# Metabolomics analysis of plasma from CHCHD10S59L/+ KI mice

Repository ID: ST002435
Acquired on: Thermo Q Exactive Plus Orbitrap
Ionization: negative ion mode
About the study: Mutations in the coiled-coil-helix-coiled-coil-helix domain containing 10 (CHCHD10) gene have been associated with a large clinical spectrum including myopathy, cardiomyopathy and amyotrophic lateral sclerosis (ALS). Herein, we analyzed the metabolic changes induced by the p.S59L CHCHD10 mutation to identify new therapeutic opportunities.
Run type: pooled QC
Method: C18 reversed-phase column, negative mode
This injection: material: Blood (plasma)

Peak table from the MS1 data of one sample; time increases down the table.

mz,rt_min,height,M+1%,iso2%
700.790,0.70,1.6e5,-,-
562.815,0.71,3.4e5,-,-
821.800,0.71,2.2e5,81,-
727.807,0.71,2.1e5,-,-
813.812,0.71,1.8e5,-,-
804.781,0.71,1.6e5,-,-
68.994,0.71,2.1e5,-,-
480.852,0.71,1.8e5,-,-
850.738,0.71,1.8e5,-,-
630.803,0.72,5.1e5,-,-
724.874,0.72,3.9e5,-,-
782.828,0.72,3.6e5,-,-
816.822,0.72,3.2e5,-,-
753.812,0.72,2.9e5,-,-
782.752,0.72,2.8e5,-,-
829.787,0.72,2.6e5,48,-
761.800,0.72,2.5e5,52,-
548.840,0.72,2.3e5,-,-
795.794,0.72,2.0e5,-,-
742.849,0.72,1.7e5,-,-
746.825,0.72,1.6e5,-,-
850.816,0.72,1.8e5,-,-
845.760,0.72,1.8e5,-,-
735.793,0.72,1.7e5,-,-
803.780,0.73,3.7e5,-,-
826.809,0.73,2.9e5,-,-
788.806,0.73,1.6e5,-,-
769.786,0.73,1.8e5,77,-
632.802,0.73,1.5e5,-,-
114.989,0.74,1.0e6,-,-
765.808,0.74,4.7e5,-,-
714.841,0.74,4.0e5,-,-
678.801,0.74,2.0e5,69,-
858.757,0.74,7.4e5,-,-
866.789,0.74,4.9e5,-,-
833.796,0.74,3.8e5,-,-
673.863,0.74,3.5e5,-,-
773.297,0.74,2.5e5,73,-
213.085,0.74,2.4e5,-,-
749.836,0.74,1.8e5,-,-
654.840,0.74,2.6e5,-,-
791.815,0.74,2.4e5,-,-
639.822,0.74,2.1e5,-,-
705.310,0.74,1.8e5,-,-
773.797,0.75,1.0e6,-,-
848.770,0.75,9.2e5,-,-
538.884,0.75,9.1e5,12,-
730.815,0.75,8.4e5,51,21
712.795,0.75,6.4e5,60,-
722.827,0.75,5.3e5,-,-
266.939,0.75,3.3e5,-,-
799.304,0.75,3.2e5,151,-
454.928,0.75,2.3e5,-,-
816.277,0.75,2.0e5,155,-
808.291,0.75,1.7e5,140,-
775.798,0.75,1.7e5,-,-
814.776,0.75,1.0e6,66,31
806.789,0.75,9.8e5,53,24
780.783,0.75,9.6e5,62,17
746.789,0.75,8.4e5,50,20
696.821,0.75,7.9e5,34,-
858.802,0.75,4.2e5,-,-
762.763,0.75,3.6e5,-,-
796.757,0.75,3.5e5,-,-
680.846,0.75,3.4e5,-,-
674.860,0.75,3.1e5,-,-
731.317,0.75,2.6e5,44,-
841.284,0.75,2.5e5,70,-
770.751,0.75,2.3e5,-,-
791.772,0.75,2.1e5,-,-
867.291,0.75,1.8e5,161,-
656.791,0.75,1.7e5,-,-
708.807,0.75,1.7e5,-,-
798.802,0.76,1.1e6,46,-
822.763,0.76,9.9e5,60,26
764.809,0.76,8.6e5,47,-
212.921,0.76,5.7e5,-,-
754.775,0.76,5.3e5,-,-
748.834,0.76,4.3e5,-,-
84.989,0.76,3.2e5,-,-
380.844,0.76,3.2e5,-,-
849.271,0.76,3.1e5,63,-
838.737,0.76,2.9e5,-,-
825.310,0.76,2.7e5,145,-
602.779,0.76,2.6e5,-,-
789.271,0.76,2.4e5,65,-
572.830,0.76,2.2e5,-,-
670.814,0.76,1.9e5,-,-
715.841,0.76,1.8e5,-,-
298.881,0.76,1.7e5,-,-
774.795,0.76,1.1e6,-,-
600.781,0.76,8.6e5,-,-
832.796,0.76,7.9e5,-,-
296.883,0.76,7.3e5,-,-
820.718,0.76,7.1e5,-,-
849.770,0.76,6.8e5,-,-
790.813,0.76,6.0e5,-,-
864.744,0.76,4.9e5,72,-
752.730,0.76,4.3e5,-,-
831.750,0.76,4.0e5,33,-
662.827,0.76,3.4e5,-,-
684.742,0.76,3.3e5,-,-
815.278,0.76,3.2e5,-,-
640.819,0.76,2.8e5,-,-
757.323,0.76,2.3e5,-,-
232.986,0.76,2.2e5,-,-
747.291,0.76,2.0e5,-,-
723.330,0.76,1.9e5,120,-
846.724,0.76,1.9e5,-,-
300.974,0.76,1.7e5,-,-
689.336,0.76,1.7e5,-,-
448.832,0.77,9.3e5,-,-
755.775,0.77,6.1e5,-,-
807.290,0.77,4.4e5,118,-
830.750,0.77,4.2e5,51,-
532.793,0.77,4.1e5,-,-
822.717,0.77,3.3e5,-,-
839.736,0.77,3.1e5,-,-
823.265,0.77,3.0e5,80,-
857.259,0.77,2.8e5,52,-
797.756,0.77,2.8e5,80,-
450.830,0.77,2.8e5,-,-
781.284,0.77,2.8e5,58,-
739.303,0.77,2.5e5,73,-
754.728,0.77,2.2e5,-,-
534.791,0.77,1.9e5,-,-
859.757,0.77,1.8e5,-,-
173.104,0.77,4.9e5,-,-
763.762,0.77,2.3e5,-,-
504.843,0.77,1.9e5,-,-
755.276,0.77,1.7e5,-,-
222.049,0.78,3.5e5,-,-
351.898,0.78,1.7e5,-,-
459.947,0.78,2.6e5,-,-
595.922,0.78,1.9e5,-,-
736.885,0.79,4.3e5,-,-
788.899,0.79,3.0e5,-,-
767.844,0.79,2.9e5,-,-
391.959,0.79,2.9e5,-,-
856.886,0.79,2.8e5,-,-
323.972,0.79,2.5e5,-,-
543.909,0.79,2.4e5,-,-
620.975,0.79,2.1e5,-,-
132.922,0.79,2.1e5,-,-
611.896,0.79,1.9e5,-,-
475.921,0.79,1.8e5,-,-
417.012,0.79,1.0e6,13,-
584.935,0.79,8.9e5,-,-
495.893,0.79,8.1e5,-,-
652.923,0.79,6.7e5,17,-
631.868,0.79,6.0e5,-,-
636.949,0.79,5.9e5,-,-
485.000,0.79,5.8e5,-,-
380.973,0.79,5.5e5,-,-
156.027,0.79,5.1e5,-,-
199.033,0.79,4.8e5,-,-
615.894,0.79,4.8e5,-,-
668.896,0.79,4.6e5,-,-
704.937,0.79,4.5e5,-,-
552.988,0.79,4.3e5,-,-
720.910,0.79,4.2e5,-,-
647.842,0.79,4.2e5,-,-
579.855,0.79,4.1e5,-,-
699.856,0.79,3.8e5,-,-
375.985,0.79,3.6e5,-,-
241.092,0.79,3.5e5,-,-
307.998,0.79,3.3e5,-,-
240.010,0.79,3.2e5,-,-
804.873,0.79,2.9e5,-,-
783.818,0.79,2.4e5,-,-
772.924,0.79,2.1e5,-,-
625.912,0.79,2.0e5,-,-
851.805,0.79,1.9e5,-,-
527.934,0.79,1.8e5,-,-
443.952,0.79,1.8e5,-,-
239.065,0.79,1.8e5,-,-
359.991,0.79,1.6e5,-,-
752.859,0.79,1.6e5,-,-
395.957,0.79,1.0e6,8,-
259.982,0.79,9.5e5,-,-
229.023,0.79,8.8e5,-,-
479.919,0.79,8.7e5,-,-
516.948,0.79,8.0e5,13,16
568.961,0.79,7.7e5,13,-
448.960,0.79,6.6e5,12,-
547.907,0.79,5.7e5,-,-
297.011,0.79,5.4e5,-,-
254.026,0.79,5.2e5,-,-
463.945,0.79,4.8e5,-,-
405.975,0.79,4.6e5,-,-
390.001,0.79,4.3e5,-,-
600.909,0.79,4.1e5,-,-
359.918,0.79,4.0e5,-,-
715.830,0.79,3.5e5,-,-
683.882,0.79,2.9e5,-,-
511.867,0.79,2.3e5,-,-
511.995,0.79,2.3e5,-,-
79.956,0.79,2.2e5,-,-
532.921,0.79,2.2e5,-,-
557.924,0.79,2.1e5,46,-
